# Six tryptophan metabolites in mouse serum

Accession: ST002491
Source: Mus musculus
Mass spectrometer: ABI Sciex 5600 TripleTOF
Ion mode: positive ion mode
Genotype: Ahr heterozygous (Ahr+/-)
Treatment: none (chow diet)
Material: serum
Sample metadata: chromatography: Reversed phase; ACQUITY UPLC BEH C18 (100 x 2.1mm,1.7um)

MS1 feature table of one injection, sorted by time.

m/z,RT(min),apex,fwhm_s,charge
959.0640,7.69,1.2e2,16,-
98.9608,7.69,7.2e1,16,-
109.1006,7.73,5.4e2,13,-
882.5282,7.73,1.7e2,21,-
977.3468,7.73,1.0e2,13,-
361.2204,7.77,2.8e2,21,-
245.1147,7.77,1.8e2,10,-
988.5957,7.77,1.7e2,41,-
163.0755,7.77,8.0e1,23,-
922.5442,7.81,3.0e2,18,-
959.5775,7.81,2.0e2,18,-
897.5515,7.81,2.0e2,16,-
991.6054,7.81,1.6e2,26,-
946.7913,7.81,1.5e2,21,-
987.5783,7.81,1.4e2,23,-
972.5759,7.81,1.3e2,23,-
991.0897,7.81,8.5e1,16,-
597.3461,7.86,6.1e2,13,-
999.8337,7.86,3.2e2,28,-
904.5526,7.86,2.1e2,39,-
786.7418,7.86,2.1e2,13,-
920.5631,7.86,1.9e2,16,-
922.8883,7.86,1.8e2,16,-
961.5842,7.86,1.8e2,16,-
996.9321,7.86,1.7e2,13,-
980.3623,7.86,1.5e2,26,-
971.5844,7.86,1.4e2,18,-
920.2983,7.86,1.3e2,21,-
939.7767,7.86,1.1e2,21,-
939.5845,7.86,1.1e2,18,-
996.5902,7.90,3.2e2,21,1
979.5778,7.90,2.0e2,23,-
971.1923,7.90,1.4e2,23,-
870.2946,7.90,1.1e2,18,-
980.5941,7.94,1.8e2,16,-
971.9947,7.94,1.6e2,16,-
68.9932,7.94,1.2e2,54,-
990.8151,7.94,1.1e2,16,-
975.5822,7.99,3.1e2,18,-
978.5966,7.99,2.3e2,47,-
894.8032,7.99,1.9e2,16,-
870.0420,7.99,1.1e2,16,-
957.9224,7.99,1.1e2,16,-
971.8001,8.03,1.6e2,13,-
919.5486,8.03,1.6e2,28,-
919.7971,8.03,1.1e2,26,-
523.3089,8.07,1.0e3,18,1
947.5782,8.07,1.7e2,18,-
227.1274,8.12,4.9e2,16,-
641.3744,8.12,4.5e2,10,1
155.1069,8.12,4.0e2,21,-
109.1004,8.12,2.9e2,18,-
323.0568,8.12,2.6e2,18,-
912.5529,8.12,2.1e2,36,-
954.5578,8.12,1.5e2,21,-
962.9880,8.12,1.5e2,34,-
943.5765,8.12,1.5e2,21,-
955.5843,8.12,1.2e2,28,-
996.0845,8.12,1.2e2,16,-
994.6163,8.12,1.1e2,16,-
197.1167,8.16,1.0e3,8,-
405.2469,8.16,5.6e2,21,-
367.0226,8.16,4.2e2,18,-
979.8081,8.16,4.1e2,21,-
987.5982,8.16,3.8e2,23,-
984.8084,8.16,2.9e2,23,-
945.5684,8.16,2.5e2,18,-
945.9815,8.16,2.3e2,23,-
117.9340,8.16,2.2e2,60,-
996.2572,8.16,2.2e2,23,-
962.5999,8.16,2.1e2,10,-
963.5960,8.16,2.1e2,13,-
963.1898,8.16,1.7e2,21,-
927.5479,8.16,1.6e2,18,-
249.1851,8.16,1.6e2,21,-
934.5622,8.16,1.4e2,28,-
239.0903,8.16,1.1e2,26,-
126.9602,8.16,1.0e2,23,-
114.9706,8.16,1.0e2,21,-
130.9660,8.20,6.7e2,277,-
988.8199,8.20,4.1e2,23,-
416.9970,8.20,4.0e2,21,-
208.9436,8.20,2.7e2,26,-
968.5946,8.20,2.4e2,41,-
141.9585,8.20,2.2e2,145,-
122.9632,8.20,2.1e2,119,-
418.0047,8.20,2.1e2,16,-
56.0114,8.20,1.5e2,60,-
329.1552,8.20,1.4e2,31,-
989.6014,8.20,1.4e2,21,-
143.9581,8.20,1.3e2,26,-
72.9370,8.20,1.1e2,31,-
108.0802,8.20,1.1e2,31,-
567.3341,8.25,9.4e2,16,-
112.9553,8.25,6.5e2,207,-
113.9627,8.25,2.4e2,23,-
373.1847,8.25,2.1e2,13,-
991.0091,8.25,2.0e2,16,-
128.9505,8.25,1.4e2,41,-
325.1642,8.25,1.3e2,21,-
449.2721,8.29,4.9e2,18,-
283.1152,8.33,1.6e2,8,-
313.1431,8.33,1.2e2,10,-
157.1221,8.38,7.6e2,8,-
55.0083,8.42,1.7e2,73,-
53.8442,8.42,6.1e1,10,-
266.1278,8.51,9.6e2,16,-
298.0706,8.51,7.5e2,16,-
327.1779,8.51,7.2e2,13,-
121.1011,8.51,6.3e2,10,-
223.1307,8.51,8.2e1,28,-
153.0908,8.55,1.0e3,18,-
318.6534,8.55,8.3e2,16,-
274.9945,8.55,7.2e2,18,-
273.9015,8.55,6.8e2,18,-
305.0710,8.55,6.6e2,16,-
233.5414,8.55,5.5e2,13,-
143.1062,8.55,4.8e2,16,-
135.0800,8.55,4.3e2,18,-
193.1238,8.55,2.7e2,23,-
140.0672,8.55,2.0e2,28,-
493.2998,8.59,9.6e2,13,-
249.1093,8.59,6.3e2,23,-
471.3149,8.59,3.7e2,10,-
126.9622,8.59,2.6e2,44,-
589.3727,8.63,2.5e2,16,-
149.0231,8.63,1.7e2,31,-
359.1052,8.63,1.6e2,18,-
55.9339,8.63,1.4e2,78,-
655.3874,8.68,4.5e2,18,1
253.1415,8.68,3.5e2,36,-
208.9442,8.72,3.1e2,41,-
119.0859,8.72,2.4e2,26,-
159.9627,8.72,1.4e2,26,-
295.1506,8.76,4.7e2,18,-
117.9342,8.76,2.2e2,93,-
301.1669,8.76,2.2e2,23,-
124.0859,8.76,2.0e2,41,-
309.2038,8.76,1.1e2,41,-
69.9933,8.76,1.1e2,60,-
537.3250,8.81,9.7e2,16,-
209.1152,8.81,8.9e2,8,-
181.1216,8.81,9.7e1,41,-
255.1572,8.85,4.2e2,21,-
699.4176,8.85,3.3e2,10,-
361.2022,8.85,3.0e2,18,2
96.9606,8.85,3.0e2,109,-
355.1729,8.85,2.9e2,10,-
215.1258,8.85,1.9e2,23,-
358.1981,8.85,1.7e2,16,-
551.3011,8.85,1.6e2,13,-
532.3695,8.85,1.6e2,16,-
279.0943,8.85,1.5e2,49,-
313.1439,8.85,1.4e2,13,-
108.0807,8.85,1.3e2,52,-
293.1366,8.89,2.8e2,10,-
153.1262,8.89,2.7e2,10,-
419.2628,8.89,2.2e2,21,-
315.1815,8.89,1.6e2,10,-
325.1615,8.89,1.6e2,41,-
236.1701,8.89,8.5e1,21,-
251.1259,8.94,2.2e2,36,-
581.3489,8.98,6.6e2,18,-
399.1644,8.98,1.9e2,13,-
559.3698,8.98,1.2e2,16,-
420.2633,9.02,4.7e1,16,-
341.1933,9.07,6.2e2,16,-
283.1161,9.07,5.6e2,13,-
301.2003,9.07,5.3e2,16,-
139.1114,9.07,3.0e2,13,-
383.2146,9.07,2.6e2,18,-
211.0947,9.07,1.7e2,23,-
300.2166,9.07,1.5e2,10,-
223.1332,9.07,1.0e2,18,-
281.1359,9.11,1.1e3,13,-
241.1434,9.11,3.7e2,10,-
539.2817,9.11,2.3e2,13,-
582.3521,9.11,2.1e2,16,-
89.9395,9.11,1.9e2,171,-
743.4391,9.11,1.4e2,10,-
595.3298,9.11,1.3e2,21,-
279.1537,9.11,1.2e2,21,-
130.9660,9.15,8.1e2,104,-
625.3773,9.15,5.5e2,16,1
277.1411,9.15,4.3e2,10,-
463.2842,9.15,3.7e2,16,-
297.1670,9.15,3.7e2,26,-
413.1755,9.15,3.1e2,13,-
392.2838,9.15,2.7e2,16,-
777.6496,9.15,2.5e2,16,3
259.1546,9.15,2.3e2,10,-
620.4219,9.15,1.9e2,18,-
237.1480,9.15,1.9e2,28,-
233.1138,9.15,1.6e2,26,-
221.1160,9.15,1.5e2,21,-
603.3916,9.15,1.3e2,10,-
239.1630,9.15,9.1e1,16,-
339.1778,9.15,9.1e1,21,-
874.9782,9.20,5.7e2,10,-
875.1065,9.20,3.7e2,13,-
